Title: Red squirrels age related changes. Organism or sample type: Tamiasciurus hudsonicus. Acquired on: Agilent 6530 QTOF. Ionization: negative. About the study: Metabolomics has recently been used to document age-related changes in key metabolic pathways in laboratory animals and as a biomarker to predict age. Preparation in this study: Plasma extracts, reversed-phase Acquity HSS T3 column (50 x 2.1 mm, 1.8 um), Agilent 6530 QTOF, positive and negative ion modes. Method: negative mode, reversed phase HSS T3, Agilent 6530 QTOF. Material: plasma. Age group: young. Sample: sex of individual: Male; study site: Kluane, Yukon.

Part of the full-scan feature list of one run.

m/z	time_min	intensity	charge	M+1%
177.055	11.55	1.5e3	-	-
173.118	11.59	2.1e3	-	-
199.097	11.62	2.7e3	-	-
525.235	11.65	1.4e3	1	33
219.847	11.65	1.5e3	-	-
407.206	11.67	1.5e3	1	29
345.155	11.70	1.3e3	-	-
509.240	11.76	1.7e3	1	42
359.172	11.76	1.6e3	1	25
178.050	11.78	1.3e3	-	-
235.925	11.80	1.3e3	-	-
261.090	11.90	1.6e3	-	-
225.112	11.92	1.8e3	-	-
271.118	11.92	1.3e3	-	-
227.091	11.92	1.3e3	-	-
235.925	11.93	1.3e3	-	-
179.055	11.96	1.4e3	-	-
273.171	12.00	1.6e3	-	-
190.928	12.03	1.8e3	-	-
359.128	12.04	6.6e3	1	22
178.977	12.05	2.5e3	-	-
279.067	12.05	4.7e3	1	22
130.951	12.06	1.3e3	-	-
373.152	12.07	2.2e3	-	-
347.151	12.10	5.2e3	1	18
207.931	12.24	1.5e3	-	-
527.250	12.28	5.4e3	1	35
449.144	12.28	3.5e3	1	25
225.105	12.32	1.7e3	-	-
199.097	12.33	3.9e3	1	16
215.869	12.36	1.9e3	-	-
525.234	12.40	1.7e3	1	34
207.051	12.41	1.6e3	-	-
248.961	12.41	1.2e3	-	-
213.113	12.44	4.8e3	-	-
341.124	12.44	4.4e3	1	19
214.143	12.44	3.1e3	-	-
219.847	12.44	1.6e3	-	-
265.143	12.44	1.5e3	-	-
331.096	12.45	1.5e3	-	-
171.102	12.47	1.6e3	-	-
527.250	12.49	1.7e3	1	38
345.155	12.62	4.4e3	1	18
427.163	12.62	1.3e3	-	-
171.102	12.64	1.7e3	-	-
541.266	12.69	6.2e3	1	36
525.234	12.70	3.5e3	1	24
505.173	12.71	6.9e3	1	29
511.254	12.72	1.7e3	1	35
221.946	12.75	2.0e3	-	-
527.249	12.75	1.3e3	-	-
206.972	12.76	1.3e3	-	-
507.223	12.78	2.6e3	1	24
242.945	12.78	1.8e3	-	-
201.113	12.78	1.4e3	-	-
130.950	12.80	1.4e3	-	-
219.845	12.86	1.4e3	-	-
469.208	12.89	3.2e3	1	31
371.135	12.89	1.5e3	-	-
525.235	12.91	1.5e3	1	44
265.851	12.94	1.4e3	-	-
207.931	12.94	1.4e3	-	-
157.087	12.95	2.2e3	-	-
219.848	12.97	1.3e3	-	-
385.170	12.98	2.9e3	-	-
173.118	12.99	2.8e3	-	-
201.112	12.99	1.3e3	-	-
130.952	13.02	1.4e3	-	-
190.928	13.05	2.0e3	-	-
413.174	13.06	1.3e3	-	-
385.179	13.07	3.1e3	-	-
423.201	13.09	1.6e3	1	45
507.223	13.12	2.0e3	1	31
248.962	13.13	1.4e3	-	-
511.254	13.13	1.4e3	1	32
207.836	13.15	3.4e3	-	-
331.152	13.15	2.0e3	1	33
201.113	13.16	6.9e3	1	16
445.208	13.16	1.3e3	-	-
255.822	13.18	3.1e3	-	-
197.022	13.19	1.3e3	-	-
227.090	13.29	3.8e3	1	13
217.061	13.29	1.6e3	-	-
146.941	13.32	1.4e3	-	-
211.134	13.36	4.6e3	1	14
265.852	13.39	1.5e3	-	-
185.118	13.40	2.2e3	-	-
115.076	13.40	5.3e3	1	11
229.108	13.41	2.6e3	-	-
427.162	13.43	3.7e3	1	21
257.819	13.45	2.8e3	-	-
190.935	13.46	1.7e3	-	-
265.854	13.46	1.3e3	-	-
231.160	13.47	4.2e3	1	15
425.182	13.49	2.5e3	1	29
242.946	13.49	1.4e3	-	-
401.210	13.55	6.9e3	1	22
523.218	13.55	1.4e3	-	-
229.144	13.59	1.7e3	-	-
422.181	13.60	1.5e3	1	35
217.865	13.60	1.3e3	-	-
219.847	13.62	1.6e3	-	-
507.190	13.64	5.3e3	1	28
513.272	13.65	1.5e3	1	37
471.224	13.65	4.4e3	1	29
171.102	13.66	5.0e3	-	-
169.087	13.66	4.5e3	1	13
239.091	13.67	1.6e3	-	-
127.113	13.68	3.8e3	-	-
231.159	13.71	3.6e3	1	16
359.171	13.71	2.4e3	1	21
279.018	13.71	1.4e3	-	-
217.047	13.72	2.3e3	1	19
309.902	13.72	1.8e3	-	-
207.042	13.72	1.4e3	-	-
149.060	13.73	2.4e3	-	-
311.899	13.74	1.8e3	-	-
185.118	13.75	4.9e3	-	-
197.117	13.76	1.7e3	-	-
387.202	13.80	5.0e3	1	24
242.944	13.82	1.8e3	-	-
471.223	13.84	5.2e3	1	29
465.177	13.85	1.6e3	1	29
375.180	13.86	1.9e3	-	-
265.851	13.86	1.4e3	-	-
288.619	13.87	1.4e3	-	-
179.055	13.88	1.2e3	-	-
385.187	13.90	5.4e3	1	18
207.931	13.94	1.6e3	-	-
242.944	13.96	1.7e3	-	-
509.238	13.97	1.4e3	1	29
134.865	14.00	1.8e3	-	-
513.271	14.01	3.7e3	1	35
475.195	14.02	1.8e3	1	33
381.227	14.02	1.7e3	-	-
493.154	14.02	1.6e3	1	42
424.198	14.03	4.5e3	1	27
263.073	14.03	1.8e3	-	-
207.929	14.03	1.3e3	-	-
486.068	14.03	1.3e3	1	48
331.191	14.04	2.3e3	1	22
130.948	14.06	2.7e3	-	-
134.869	14.06	1.9e3	-	-
328.123	14.06	1.6e3	-	-
269.839	14.08	1.4e3	-	-
242.945	14.09	1.8e3	-	-
721.235	14.12	5.3e3	1	46
493.244	14.12	3.5e3	-	-
687.287	14.12	2.6e3	1	39
134.867	14.12	2.0e3	-	-
225.112	14.14	1.9e3	-	-
415.177	14.16	1.7e3	-	-
190.928	14.16	2.2e3	-	-
207.930	14.16	1.6e3	-	-
239.128	14.16	1.5e3	-	-
197.118	14.16	1.3e3	-	-
161.045	14.20	1.9e3	-	-
207.051	14.26	1.5e3	-	-
221.843	14.28	1.4e3	-	-
359.171	14.30	8.0e3	1	19
514.284	14.32	1.7e3	-	-
343.140	14.34	5.2e3	1	24
228.160	14.35	5.1e3	1	16
344.143	14.35	1.3e3	-	-
217.865	14.35	1.3e3	-	-
242.947	14.36	1.5e3	-	-
667.333	14.36	2.0e3	-	-
689.303	14.37	2.5e3	1	51
525.267	14.37	1.5e3	1	38
614.330	14.38	2.4e3	1	28
521.239	14.44	1.7e3	1	27
288.620	14.46	1.6e3	-	-
173.118	14.47	1.8e3	-	-
451.197	14.48	1.6e3	1	35
514.284	14.49	2.1e3	-	-
515.286	14.51	1.6e3	1	41
242.944	14.51	1.4e3	-	-
132.867	14.54	2.0e3	-	-
377.197	14.58	3.0e3	1	21
146.936	14.58	1.2e3	-	-
347.186	14.59	2.0e3	1	31
242.947	14.60	1.5e3	-	-
248.961	14.60	1.3e3	-	-
465.177	14.62	4.3e3	1	26
614.331	14.62	2.0e3	1	36
134.865	14.65	1.8e3	-	-
539.249	14.65	1.6e3	1	25
255.822	14.66	3.1e3	-	-
269.839	14.67	1.3e3	-	-
519.185	14.68	6.1e3	1	27
509.155	14.69	2.1e3	1	29
265.851	14.69	1.5e3	-	-
487.173	14.69	1.3e3	-	-
587.174	14.69	1.3e3	1	25
903.403	14.69	1.3e3	1	63
267.848	14.69	1.3e3	-	-
219.847	14.71	1.9e3	-	-
257.819	14.74	2.9e3	-	-
259.816	14.75	1.3e3	-	-
449.182	14.81	2.3e3	1	30
682.319	14.81	1.5e3	1	37
604.301	14.81	2.6e3	1	35
616.335	14.81	1.5e3	-	-
615.334	14.84	4.5e3	-	-
511.255	14.84	3.8e3	1	39
207.836	14.86	4.8e3	-	-
525.237	14.86	1.5e3	-	-
653.354	14.89	2.3e3	1	41
612.315	14.89	1.9e3	1	35
197.808	14.89	1.3e3	-	-
723.251	14.91	5.9e3	1	43
526.278	14.91	1.9e3	1	31
514.283	14.92	2.6e3	1	28
467.192	14.98	7.7e3	1	26
242.945	14.99	1.6e3	-	-
387.202	15.01	3.2e3	1	25
209.834	15.01	1.7e3	-	-
511.255	15.03	3.2e3	1	27
604.302	15.05	2.3e3	1	30
215.128	15.08	5.1e3	1	17
217.865	15.08	1.4e3	-	-
205.839	15.09	4.9e3	-	-
513.270	15.13	5.5e3	1	30
526.278	15.16	1.8e3	-	-
146.939	15.16	1.5e3	-	-
451.198	15.16	2.2e3	1	36
612.315	15.17	2.5e3	1	33
271.835	15.17	1.4e3	-	-
361.199	15.17	1.3e3	-	-
223.133	15.18	1.3e3	-	-
219.847	15.19	1.9e3	-	-
427.194	15.19	1.7e3	1	30
251.096	15.20	6.4e3	-	-
345.170	15.21	6.1e3	1	28
257.819	15.21	3.4e3	-	-
267.848	15.21	1.5e3	-	-
265.852	15.21	2.1e3	-	-
287.104	15.21	2.0e3	-	-
365.121	15.21	2.0e3	-	-
359.104	15.21	1.6e3	-	-
217.865	15.21	1.5e3	-	-
221.843	15.21	1.4e3	-	-
265.121	15.21	1.4e3	-	-
233.863	15.21	1.3e3	-	-
359.186	15.22	4.7e3	-	-
129.092	15.22	1.5e3	-	-
259.816	15.22	1.3e3	-	-
255.822	15.23	3.9e3	-	-
509.240	15.26	4.6e3	1	32
289.111	15.26	2.0e3	1	17
221.118	15.28	5.7e3	-	-
187.133	15.29	1.7e3	-	-
193.090	15.31	2.7e3	-	-
207.930	15.31	1.4e3	-	-
291.159	15.33	1.4e3	-	-
329.162	15.37	3.8e3	1	20
102.956	15.37	2.0e3	-	-
146.939	15.39	1.5e3	-	-
134.889	15.41	1.3e3	-	-
451.198	15.41	2.3e3	1	26
242.945	15.41	1.7e3	-	-
207.101	15.43	1.5e3	-	-
146.937	15.44	1.4e3	-	-
409.222	15.45	1.7e3	1	30
134.865	15.46	2.0e3	-	-
199.133	15.46	2.0e3	-	-
510.253	15.49	3.5e3	1	47
187.873	15.49	1.4e3	-	-
521.200	15.50	3.8e3	1	29
248.961	15.50	1.4e3	-	-
511.172	15.51	1.7e3	-	-
269.139	15.51	4.9e3	1	16
531.224	15.52	3.0e3	1	35
441.212	15.52	2.0e3	1	32
329.140	15.53	1.8e3	-	-
443.228	15.55	1.4e3	-	-
129.128	15.56	2.6e3	1	13
134.890	15.57	1.3e3	-	-
381.184	15.60	3.1e3	1	23
313.118	15.60	1.5e3	-	-
391.212	15.61	5.7e3	1	27
513.269	15.61	3.4e3	-	-
269.839	15.61	1.6e3	-	-
144.924	15.61	1.4e3	-	-
173.118	15.62	3.9e3	1	11
185.117	15.62	1.4e3	-	-
269.137	15.66	1.4e3	-	-
359.186	15.66	2.2e3	1	31
523.252	15.66	1.5e3	1	31
451.197	15.69	2.2e3	1	30
227.128	15.71	1.5e3	-	-
489.180	15.71	1.3e3	-	-
219.847	15.72	1.9e3	-	-
443.227	15.73	1.3e3	1	28
511.250	15.74	2.2e3	1	35
267.848	15.74	1.4e3	-	-
569.199	15.74	1.3e3	1	37
357.156	15.75	2.0e3	1	34
907.432	15.76	3.0e3	1	58
553.138	15.76	1.8e3	1	28
475.196	15.76	1.3e3	-	-
511.172	15.76	3.7e3	1	25
415.190	15.76	2.6e3	1	25
441.179	15.76	2.4e3	-	-
223.133	15.76	2.0e3	-	-
589.187	15.76	1.7e3	1	35
514.284	15.77	3.6e3	1	37
631.262	15.80	1.4e3	-	-
313.119	15.81	1.4e3	-	-
401.214	15.81	1.6e3	1	24
291.067	15.82	2.6e3	1	31
425.217	15.82	2.2e3	1	39
191.107	15.82	2.1e3	-	-
427.200	15.83	1.4e3	-	-
411.237	15.84	1.8e3	-	-
533.240	15.85	3.3e3	1	33
317.161	15.86	2.2e3	-	-
242.948	15.86	1.5e3	-	-
207.051	15.86	1.5e3	-	-
271.835	15.88	1.3e3	-	-
513.269	15.90	1.4e3	-	-
690.314	15.91	1.3e3	-	-
289.121	15.91	1.4e3	-	-
512.266	15.91	1.3e3	-	-
321.133	15.92	1.8e3	-	-
451.197	15.93	1.8e3	1	33
269.140	15.93	1.7e3	-	-
509.239	15.94	1.9e3	1	29
209.154	15.94	1.8e3	-	-
664.293	15.94	1.3e3	-	-
521.202	15.95	6.7e3	1	29
511.173	15.96	2.7e3	1	23
907.434	15.96	1.8e3	1	63
207.931	15.96	1.5e3	-	-
589.189	15.97	1.6e3	-	-
495.259	15.99	1.6e3	1	30
310.164	15.99	1.5e3	-	-
278.153	16.00	1.4e3	-	-
309.067	16.00	1.3e3	-	-
530.280	16.01	2.9e3	1	41
425.218	16.02	2.3e3	1	31
331.155	16.04	4.5e3	1	23
263.072	16.04	2.0e3	-	-
511.251	16.04	1.5e3	-	-
243.077	16.05	1.3e3	-	-
497.275	16.06	1.6e3	1	34
491.190	16.07	7.1e3	1	27
634.300	16.12	1.5e3	1	40
660.303	16.12	1.3e3	1	44
415.190	16.14	2.1e3	1	36
567.185	16.16	3.8e3	1	35
512.265	16.17	2.7e3	-	-
514.284	16.18	3.1e3	-	-
257.175	16.19	5.0e3	1	17
511.255	16.20	5.1e3	-	-
427.198	16.21	5.7e3	1	26
497.275	16.21	3.9e3	1	33
533.238	16.21	1.5e3	-	-
667.332	16.22	1.3e3	1	54
217.865	16.28	1.4e3	-	-
401.217	16.29	2.0e3	-	-
455.229	16.29	1.4e3	-	-
272.187	16.31	1.5e3	-	-
207.933	16.32	1.3e3	-	-
207.053	16.35	1.5e3	-	-
491.301	16.36	4.1e3	1	32
775.677	16.39	1.6e3	1	18
146.937	16.40	1.3e3	-	-
453.213	16.41	5.3e3	1	28
229.144	16.41	1.3e3	-	-
509.240	16.42	2.0e3	-	-
221.842	16.45	1.5e3	-	-
634.299	16.46	3.8e3	1	33
164.835	16.49	1.3e3	-	-
585.186	16.50	2.9e3	1	37
554.147	16.50	2.8e3	-	-
539.186	16.50	1.3e3	1	44
555.153	16.51	6.3e3	1	37
469.208	16.51	2.9e3	1	33
991.461	16.51	2.2e3	-	-
580.095	16.51	2.0e3	-	-
992.477	16.51	1.4e3	-	-
582.091	16.51	1.3e3	-	-
591.204	16.52	5.1e3	1	26
581.172	16.52	2.3e3	1	41
955.428	16.52	2.2e3	1	45
285.134	16.52	1.4e3	-	-
279.198	16.52	1.3e3	-	-
477.211	16.52	1.9e3	-	-
134.891	16.52	1.6e3	-	-
187.133	16.53	6.2e3	1	11
659.191	16.53	1.5e3	1	33
134.865	16.56	1.8e3	-	-
275.165	16.57	7.7e3	1	21
651.338	16.57	1.3e3	-	-
612.315	16.59	2.8e3	1	32
451.197	16.60	3.7e3	1	27
514.283	16.60	2.3e3	1	37
427.198	16.61	2.8e3	1	28
207.931	16.62	1.6e3	-	-
